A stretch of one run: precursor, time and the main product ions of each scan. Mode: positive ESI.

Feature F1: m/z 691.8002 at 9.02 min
117.097:100 175.137:75 634.424:66 133.092:63 447.297:58 389.253:54 99.088:49 634.093:45 157.129:44 115.081:40 684.762:39 688.433:37 233.179:37 634.758:35 689.116:35 684.430:34 688.762:34 103.046:33

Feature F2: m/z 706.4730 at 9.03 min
649.106:100 117.097:88 175.138:78 699.442:62 505.332:62 648.775:59 699.095:57 703.444:56 704.428:45 157.128:43 649.436:41 133.092:38 233.177:36 703.229:36 405.242:34 703.786:34 699.763:34 447.297:32

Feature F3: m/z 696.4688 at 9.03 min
693.790:100 693.454:93 694.123:71 694.458:36 117.097:18 693.105:17 175.138:16 692.774:14 694.784:12 115.081:11 447.291:11 563.378:10 505.339:10 210.046:9 233.179:9 313.201:9 634.763:8 639.098:8

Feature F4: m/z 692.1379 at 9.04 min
117.097:100 175.139:70 233.179:47 133.092:42 563.380:42 684.759:42 447.295:40 505.331:39 115.083:35 157.127:34 389.251:33 99.087:31 684.426:29 679.467:28 689.100:27 690.436:26 621.420:25 87.051:25

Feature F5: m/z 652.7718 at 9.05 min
649.425:100 649.758:100 447.295:61 650.738:59 650.412:57 117.097:55 650.097:49 175.137:48 407.190:46 389.254:37 448.300:34 233.180:32 563.382:31 157.126:30 99.088:30 87.052:30 505.335:29 338.090:28

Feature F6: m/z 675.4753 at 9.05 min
672.740:100 117.097:91 673.075:86 672.403:85 673.426:79 175.138:58 133.092:46 419.262:36 99.087:34 670.079:34 177.117:34 89.067:33 505.336:33 673.762:32 233.175:30 563.377:29 115.081:29 313.202:27

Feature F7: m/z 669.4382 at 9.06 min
669.434:100 117.098:24 447.295:23 389.253:22 609.417:18 666.703:17 175.137:16 505.336:15 609.749:15 667.735:15 563.381:12 133.092:12 667.062:12 666.450:11 103.045:11 621.414:11 451.215:11 99.085:10

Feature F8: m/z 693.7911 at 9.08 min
693.788:100 691.755:44 692.090:44 117.098:30 175.138:20 389.250:19 99.086:17 691.104:17 691.450:16 505.333:14 115.080:13 563.378:13 447.295:13 634.101:12 133.092:12 621.418:12 634.433:11 210.049:11

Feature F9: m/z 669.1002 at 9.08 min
669.104:100 609.753:32 609.413:30 117.097:26 389.255:26 175.137:16 563.381:16 157.128:13 447.291:13 505.334:13 667.401:13 621.420:13 313.202:12 665.433:12 610.084:11 103.045:11 99.087:10 371.242:10

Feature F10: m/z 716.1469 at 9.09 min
117.097:100 713.128:66 157.128:55 175.138:51 714.107:44 713.780:43 712.789:43 99.087:38 233.177:36 714.235:35 714.458:33 447.294:32 177.120:31 103.046:30 133.092:30 505.332:29 713.462:28 313.202:25

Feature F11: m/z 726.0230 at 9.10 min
117.097:100 175.139:82 723.146:65 722.802:55 447.295:49 505.338:47 389.256:45 723.473:37 233.179:34 621.423:33 563.375:32 157.128:26 723.810:24 99.088:23 679.463:23 186.130:22 115.081:21 157.109:21

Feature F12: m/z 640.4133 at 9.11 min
640.411:100 117.097:26 87.052:20 389.256:20 175.140:18 447.294:15 638.382:15 99.087:14 505.335:14 133.092:12 638.723:11 233.179:9 563.379:9 157.128:8 363.162:8 617.409:8 115.081:6 512.323:6

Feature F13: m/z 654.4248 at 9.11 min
654.424:100 117.097:18 505.337:17 447.294:15 389.254:13 313.203:11 175.137:10 371.245:9 563.377:9 99.087:9 407.195:8 396.134:8 157.131:8 133.091:8 338.095:8 621.410:7 651.080:7 534.325:7

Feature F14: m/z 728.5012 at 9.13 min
728.502:100 117.097:9 447.293:8 389.254:7 505.337:7 175.139:6 563.378:6 621.419:5 679.467:4 233.179:3 725.778:3 726.116:3 186.129:3 725.461:3 157.109:3 726.788:3 157.129:2 726.450:2

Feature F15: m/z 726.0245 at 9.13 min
175.139:100 117.098:94 505.338:61 447.296:58 389.252:56 233.179:48 563.378:45 186.129:38 621.426:37 157.127:37 679.462:34 723.129:34 115.082:32 87.052:29 99.088:29 313.201:27 157.110:25 133.092:24

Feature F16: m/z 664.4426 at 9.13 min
664.441:100 662.736:21 662.401:18 447.291:17 117.097:16 505.340:14 389.253:13 609.744:11 175.137:9 133.091:9 609.411:8 210.049:8 89.067:8 115.082:7 564.382:7 611.364:7 621.427:7 233.181:7

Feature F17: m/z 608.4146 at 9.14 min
605.390:100 447.298:94 117.097:84 505.343:79 175.138:78 389.257:59 331.215:52 87.052:51 103.047:44 563.379:41 409.267:39 606.069:37 313.199:32 449.242:32 390.255:30 605.076:30 606.636:29 99.087:29

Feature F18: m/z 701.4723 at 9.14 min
699.477:100 117.097:57 698.457:52 698.121:47 175.139:29 115.082:28 133.092:27 698.791:26 699.100:24 698.978:22 639.436:21 678.784:21 157.128:20 99.088:20 210.046:17 87.052:17 639.102:17 699.776:17

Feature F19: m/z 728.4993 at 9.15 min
728.499:100 117.097:8 505.335:8 389.252:8 447.294:7 175.138:7 563.377:7 726.798:5 621.421:4 186.130:4 726.109:3 679.459:3 233.179:3 725.780:3 726.442:3 725.123:3 157.129:3 87.052:3

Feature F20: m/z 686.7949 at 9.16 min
684.450:100 683.441:86 683.771:76 175.138:69 117.098:62 115.082:50 133.092:47 684.769:43 157.126:35 684.959:34 685.097:32 624.428:31 177.117:28 684.110:28 103.046:28 87.052:28 637.408:27 683.955:27

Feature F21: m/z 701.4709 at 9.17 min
698.461:100 699.472:65 698.123:54 698.796:48 699.104:41 175.138:34 117.097:26 679.455:22 447.293:21 99.088:21 699.771:19 133.092:19 157.126:17 698.971:15 505.333:15 639.102:14 697.779:14 639.432:13

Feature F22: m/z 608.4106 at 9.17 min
605.734:100 605.402:97 606.068:65 117.096:63 606.398:48 447.296:47 389.260:36 563.375:34 175.141:31 87.051:27 497.307:23 604.916:23 99.085:21 371.245:21 605.046:20 606.733:19 233.178:18 505.336:18

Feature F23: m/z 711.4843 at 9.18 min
117.098:100 175.140:89 708.467:85 133.092:79 703.771:65 708.128:62 157.128:60 115.082:55 653.443:49 653.776:48 447.293:46 99.086:42 233.180:41 708.796:37 210.046:37 709.451:37 704.107:34 177.119:32

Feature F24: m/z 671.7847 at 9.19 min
669.433:100 669.936:66 668.763:20 669.099:15 117.098:12 669.763:10 668.437:9 649.767:9 670.097:7 99.088:7 563.380:6 649.433:6 646.431:6 157.129:6 103.046:6 175.142:6 115.082:5 133.091:5

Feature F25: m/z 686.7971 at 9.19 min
683.447:100 683.786:72 684.115:49 117.097:46 684.451:34 175.139:31 447.300:29 684.766:26 389.252:23 87.051:19 115.081:19 99.089:19 157.128:18 563.378:18 133.091:17 685.095:17 683.947:15 684.960:15

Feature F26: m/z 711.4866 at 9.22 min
117.097:100 175.137:79 133.093:61 157.128:59 704.107:53 233.180:42 708.127:41 709.448:40 99.087:40 115.083:38 447.295:37 708.456:37 621.420:35 681.440:34 505.343:33 389.249:33 593.382:32 103.047:31

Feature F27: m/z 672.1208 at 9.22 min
669.435:100 669.935:76 670.436:37 669.110:22 175.138:15 117.097:15 668.770:15 669.774:10 447.292:8 505.332:7 563.374:7 157.128:7 646.432:7 621.412:7 87.052:6 389.253:5 331.212:5 338.089:5

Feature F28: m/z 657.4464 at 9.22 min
117.097:100 654.427:98 655.701:93 655.444:84 175.139:66 654.756:60 654.091:59 505.336:49 447.292:44 133.093:44 87.050:40 99.087:38 621.420:34 157.128:34 655.083:31 233.180:28 563.377:27 389.254:27

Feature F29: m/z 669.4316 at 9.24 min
669.436:100 87.051:16 117.097:14 666.427:12 666.090:9 447.293:9 175.138:8 667.413:7 666.944:7 389.254:6 666.755:6 115.079:6 99.089:6 563.378:5 666.696:5 621.424:5 667.205:4 505.331:4

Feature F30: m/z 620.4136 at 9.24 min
620.412:100 447.293:14 117.097:13 505.335:12 389.252:12 175.139:10 313.203:9 595.364:7 157.125:6 409.268:6 483.307:5 563.374:5 133.091:5 363.206:5 233.179:5 617.391:5 425.263:4 331.211:4

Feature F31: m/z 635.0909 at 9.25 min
635.090:100 632.935:51 632.430:50 633.386:30 633.429:25 447.292:24 117.098:18 633.051:17 505.330:16 389.251:16 563.375:15 175.139:13 157.128:11 233.180:10 210.048:10 87.051:10 115.080:9 349.188:9

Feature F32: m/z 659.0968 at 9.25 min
659.095:100 117.097:23 655.943:21 389.251:20 655.697:17 505.333:16 447.292:14 175.137:11 363.163:11 621.422:10 634.754:9 157.126:9 655.737:9 99.087:8 563.379:8 655.447:8 655.408:8 115.081:8

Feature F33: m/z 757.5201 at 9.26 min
757.520:100 117.097:13 175.139:8 447.293:7 389.251:6 563.376:5 505.334:5 233.178:5 755.461:5 186.129:4 157.109:4 87.051:4 621.417:4 157.127:4 99.088:4 737.499:3 177.119:3 115.082:3

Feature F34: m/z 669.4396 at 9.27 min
669.437:100 87.052:19 117.097:16 666.446:14 667.419:12 175.137:12 666.956:11 389.250:10 133.090:10 447.292:9 563.381:9 666.088:9 666.697:8 157.129:8 505.338:8 177.116:7 667.738:7 89.065:7

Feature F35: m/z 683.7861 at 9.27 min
683.787:100 117.097:18 681.754:14 682.077:13 681.439:12 133.092:11 447.293:11 175.138:10 505.334:10 680.771:9 681.099:9 389.252:9 99.087:9 629.097:8 313.201:8 628.766:8 621.421:7 87.051:7

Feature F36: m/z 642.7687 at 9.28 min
640.409:100 640.913:61 117.098:49 640.731:46 639.760:38 447.295:36 505.333:34 175.136:27 639.433:27 621.418:25 389.253:24 424.160:22 331.212:20 641.063:19 563.378:19 640.090:18 99.088:18 233.178:17

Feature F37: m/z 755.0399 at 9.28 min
751.818:100 175.138:77 752.156:74 751.484:66 117.097:63 505.336:51 389.250:44 447.295:43 233.179:39 563.378:35 752.492:34 621.421:33 679.463:26 186.128:26 87.051:25 99.087:25 115.083:24 157.128:23

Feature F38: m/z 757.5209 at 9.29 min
757.521:100 117.097:11 175.139:9 447.294:7 505.337:6 621.422:6 389.253:5 563.376:5 679.459:4 737.504:4 233.178:4 186.129:4 157.110:4 622.423:3 755.467:3 99.087:3 157.125:3 331.210:2

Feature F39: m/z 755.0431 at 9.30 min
175.139:100 117.097:72 751.824:70 447.296:65 389.252:59 621.417:51 752.153:50 751.487:49 563.377:47 505.338:45 233.179:37 679.466:35 186.128:33 115.081:32 737.505:32 157.126:28 99.087:27 752.487:26

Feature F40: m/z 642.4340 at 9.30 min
639.431:100 640.416:95 639.758:90 640.094:60 640.916:59 117.097:35 447.295:30 389.253:27 563.374:25 115.082:24 313.203:24 505.331:23 175.139:23 639.074:21 640.744:21 133.091:19 157.126:18 621.414:15

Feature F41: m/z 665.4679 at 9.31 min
662.735:100 662.400:87 663.420:80 117.096:77 663.069:69 175.138:68 87.051:52 505.336:41 663.764:38 233.180:36 133.091:34 447.294:31 177.115:28 563.377:28 621.415:26 157.127:26 89.067:23 393.212:23

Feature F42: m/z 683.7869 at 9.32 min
683.788:100 117.098:24 681.750:20 682.086:20 447.293:19 505.337:16 389.255:12 157.127:12 621.420:11 175.137:11 563.378:11 679.458:10 669.403:9 133.092:9 87.052:8 628.756:8 331.210:8 99.087:8

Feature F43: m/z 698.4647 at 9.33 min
698.461:100 696.762:21 696.424:20 117.097:15 87.052:12 175.139:9 505.335:9 389.252:7 447.294:7 157.128:7 563.380:6 233.179:6 621.421:6 99.087:6 331.211:6 695.447:6 157.110:6 115.082:5

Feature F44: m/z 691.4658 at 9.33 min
117.097:100 688.445:84 689.107:75 87.051:71 689.443:70 688.780:63 688.109:62 175.140:60 233.178:57 669.108:40 668.779:38 689.777:37 103.045:36 157.126:34 447.294:34 669.447:34 389.254:32 115.080:32

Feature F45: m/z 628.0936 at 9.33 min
625.086:100 625.417:98 624.750:89 117.097:71 447.292:43 624.661:40 175.136:39 563.374:35 115.082:32 625.731:31 133.092:29 505.340:23 233.179:22 624.912:21 621.424:21 389.254:20 626.071:17 624.406:17

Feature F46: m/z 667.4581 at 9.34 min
117.098:100 389.257:81 447.295:73 505.334:62 175.138:58 664.435:58 563.376:57 313.204:49 115.083:47 331.207:44 87.052:44 133.092:44 621.421:42 664.104:42 371.243:41 157.125:38 663.764:36 664.765:33

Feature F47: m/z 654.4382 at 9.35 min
654.438:100 117.097:15 447.293:14 389.252:13 133.092:11 563.379:10 175.139:10 505.332:9 652.399:7 89.066:7 115.082:6 331.214:6 621.411:6 476.299:6 429.284:6 99.088:5 144.081:5 651.421:5

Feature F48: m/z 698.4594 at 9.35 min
698.456:100 696.762:21 696.424:19 87.051:13 117.097:7 175.139:6 157.127:6 563.376:5 695.448:5 233.178:5 210.047:5 447.297:5 389.253:4 99.087:4 677.417:4 675.447:4 679.453:4 133.091:4

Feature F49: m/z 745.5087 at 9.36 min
117.098:100 175.138:77 447.294:50 233.180:49 99.086:43 505.335:42 742.154:39 389.252:37 133.092:37 742.490:37 115.082:35 157.124:32 563.377:31 738.127:30 687.803:27 688.132:24 687.470:24 89.066:23

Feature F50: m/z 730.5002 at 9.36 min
727.478:100 728.501:98 117.098:79 727.814:60 133.092:58 175.138:56 177.116:49 115.080:49 727.990:42 157.129:35 99.087:35 673.130:34 233.180:34 728.789:32 727.137:31 166.095:30 726.791:29 87.051:28

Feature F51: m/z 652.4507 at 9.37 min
649.092:100 117.097:97 649.424:91 389.252:89 447.295:82 175.139:79 505.337:74 563.378:64 649.763:63 621.422:55 233.180:54 639.395:48 650.093:42 133.091:39 157.129:38 418.255:37 371.242:34 115.083:33

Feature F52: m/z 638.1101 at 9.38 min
635.419:100 505.338:96 635.667:93 117.097:87 175.138:79 635.915:69 447.294:62 133.093:47 563.375:46 87.051:44 389.252:44 636.169:41 621.416:40 396.249:38 634.759:38 635.079:35 99.087:32 233.182:30

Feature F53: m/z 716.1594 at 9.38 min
117.097:100 713.469:85 712.802:75 175.138:67 713.134:66 99.087:55 714.465:50 233.179:47 713.982:45 714.240:44 177.117:43 133.092:41 210.048:37 713.782:33 712.457:32 157.128:31 447.298:31 505.328:30

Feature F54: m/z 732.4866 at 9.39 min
732.487:100 117.097:15 730.785:12 175.139:11 133.092:8 729.796:8 115.083:8 89.066:7 554.513:7 87.051:7 730.465:7 729.454:7 99.088:7 505.329:7 233.182:6 389.250:5 157.130:5 673.135:5

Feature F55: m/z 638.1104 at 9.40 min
447.295:100 505.337:79 389.255:79 117.098:78 635.410:78 175.138:75 563.375:65 635.089:56 621.418:54 87.051:52 635.665:51 634.749:49 115.082:43 157.126:43 636.166:42 635.918:41 380.246:41 595.369:41

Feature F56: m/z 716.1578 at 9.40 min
117.097:100 712.801:86 713.135:86 714.232:85 175.138:84 115.082:72 713.462:69 713.984:69 133.092:59 714.478:50 99.088:45 233.179:45 712.463:44 87.051:41 89.067:40 157.128:39 713.799:37 505.340:36

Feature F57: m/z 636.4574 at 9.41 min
634.750:100 634.417:96 634.083:81 175.139:61 389.254:55 117.098:55 563.379:51 447.297:50 505.339:47 621.424:30 233.180:30 595.373:29 313.201:29 363.200:29 305.158:26 331.211:24 133.093:23 115.083:22

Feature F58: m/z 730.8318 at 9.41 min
727.474:100 727.142:87 727.808:74 117.097:60 728.497:59 175.139:43 729.002:41 157.127:39 99.087:31 447.294:30 723.456:29 115.082:26 727.985:26 728.147:25 505.335:25 233.177:24 621.423:24 177.119:21

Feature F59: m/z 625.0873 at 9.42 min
625.086:100 117.097:10 447.297:9 505.337:8 389.251:8 621.425:7 563.376:7 175.138:6 609.382:6 461.294:6 133.091:5 519.330:5 89.066:5 432.274:4 403.250:4 233.180:4 622.030:4 551.347:4

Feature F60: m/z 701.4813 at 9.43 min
698.453:100 698.954:67 699.457:33 117.097:27 698.126:22 133.092:15 175.137:14 447.295:13 505.333:11 99.087:11 699.962:11 87.052:11 115.081:10 637.417:10 157.128:9 477.302:8 698.795:8 233.176:8

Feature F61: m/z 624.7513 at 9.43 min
624.749:100 117.097:13 447.294:10 389.253:8 621.417:8 490.317:7 563.378:6 175.137:6 622.026:6 505.337:6 622.418:6 609.384:5 313.201:5 377.217:5 233.180:5 157.112:5 551.344:4 157.129:4

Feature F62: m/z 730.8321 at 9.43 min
727.476:100 727.145:69 727.811:45 117.097:43 175.138:30 728.481:27 727.973:20 447.293:18 728.995:18 133.092:17 505.337:14 87.050:14 115.082:14 563.373:14 621.418:13 728.145:13 593.377:13 177.118:13

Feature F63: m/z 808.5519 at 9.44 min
808.554:100 117.097:11 175.138:9 447.295:6 233.177:5 723.486:5 505.336:5 186.129:5 389.254:5 157.128:5 99.086:4 563.381:4 665.444:4 115.082:4 805.528:4 491.320:4 157.108:4 607.406:4

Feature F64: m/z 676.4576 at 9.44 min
673.444:100 673.782:86 674.119:60 674.445:26 117.097:19 175.137:18 447.293:14 505.338:12 621.421:12 674.770:11 673.108:11 389.253:10 115.080:8 563.380:8 99.086:8 654.437:8 233.177:8 157.128:7

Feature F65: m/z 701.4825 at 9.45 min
698.454:100 698.957:59 699.456:31 117.097:28 698.124:21 447.296:16 175.138:15 133.092:15 699.960:14 698.798:13 115.082:13 505.330:13 99.087:12 157.129:12 389.254:12 233.178:12 621.415:10 177.118:10

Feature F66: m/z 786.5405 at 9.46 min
786.542:100 117.097:8 175.139:8 447.296:8 505.336:7 389.255:6 563.379:6 621.420:6 679.462:6 186.130:5 737.501:4 233.181:4 157.127:4 157.110:3 99.087:3 506.343:2 215.150:2 622.426:2

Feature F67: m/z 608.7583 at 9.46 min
505.337:100 447.295:94 389.255:94 117.096:90 563.377:69 605.740:65 175.138:48 468.301:45 507.317:44 565.352:43 371.242:43 605.399:41 313.204:41 331.211:38 448.302:37 115.082:37 439.281:36 409.269:36

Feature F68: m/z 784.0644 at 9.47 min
781.184:100 780.849:94 781.518:68 781.852:45 117.097:40 447.294:35 175.138:33 505.337:31 621.420:27 389.253:23 563.376:22 679.463:22 233.179:20 186.129:16 737.502:16 782.186:15 157.128:15 622.424:11

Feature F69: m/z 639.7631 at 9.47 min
639.758:100 447.299:18 389.253:17 505.337:16 87.050:14 117.097:12 621.417:11 563.376:11 175.139:10 233.180:8 313.197:8 396.242:7 157.128:6 595.368:6 454.278:6 157.111:6 537.324:6 89.066:5

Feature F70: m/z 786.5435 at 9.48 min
786.543:100 117.097:7 447.297:7 505.338:7 563.378:7 389.256:7 175.138:7 621.421:6 679.462:5 737.502:4 186.130:4 233.179:3 331.211:3 157.128:3 157.109:3 215.149:2 680.466:2 448.298:2

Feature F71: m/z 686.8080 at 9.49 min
683.447:100 117.098:83 175.138:74 683.781:64 133.092:49 505.334:46 447.296:45 563.374:42 389.254:41 99.088:33 87.052:33 683.117:32 233.179:32 621.421:30 115.081:29 684.432:28 157.127:26 679.463:25

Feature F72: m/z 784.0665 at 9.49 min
781.184:100 780.849:87 781.518:77 175.138:52 117.097:50 447.295:46 389.255:42 505.337:40 781.854:40 563.380:38 621.420:34 233.178:30 679.461:27 737.506:24 186.130:22 115.082:18 157.127:17 331.214:16

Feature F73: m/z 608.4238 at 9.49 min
605.404:100 389.256:91 447.293:90 505.337:84 563.380:73 117.099:64 605.063:62 439.281:59 115.082:47 175.139:44 565.362:37 507.320:36 157.129:36 468.304:35 331.212:34 371.243:33 381.242:33 313.197:32

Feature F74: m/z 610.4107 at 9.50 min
610.411:100 447.291:12 389.254:11 505.337:9 117.097:9 175.139:7 563.379:7 608.425:6 439.281:5 409.268:5 371.246:5 410.262:5 133.093:4 157.127:4 313.201:4 99.088:4 233.178:4 449.280:4

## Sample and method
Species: Mus musculus
Instrument: impact
Study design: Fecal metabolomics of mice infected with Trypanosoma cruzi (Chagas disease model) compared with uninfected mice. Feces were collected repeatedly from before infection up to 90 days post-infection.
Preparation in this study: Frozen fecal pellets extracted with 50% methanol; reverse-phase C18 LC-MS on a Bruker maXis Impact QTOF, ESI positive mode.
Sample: treatment: Trypanosoma cruzi infection (CL+Luc); method: LC-MS C18 positive ESI, maXis Impact; extract: 50% methanol; time: day 21 post-infection; material: feces; latitude and longitude as deposited: 32.84 N, 117.26 W; health: Chagas disease (infected); infection phase: post
MassIVE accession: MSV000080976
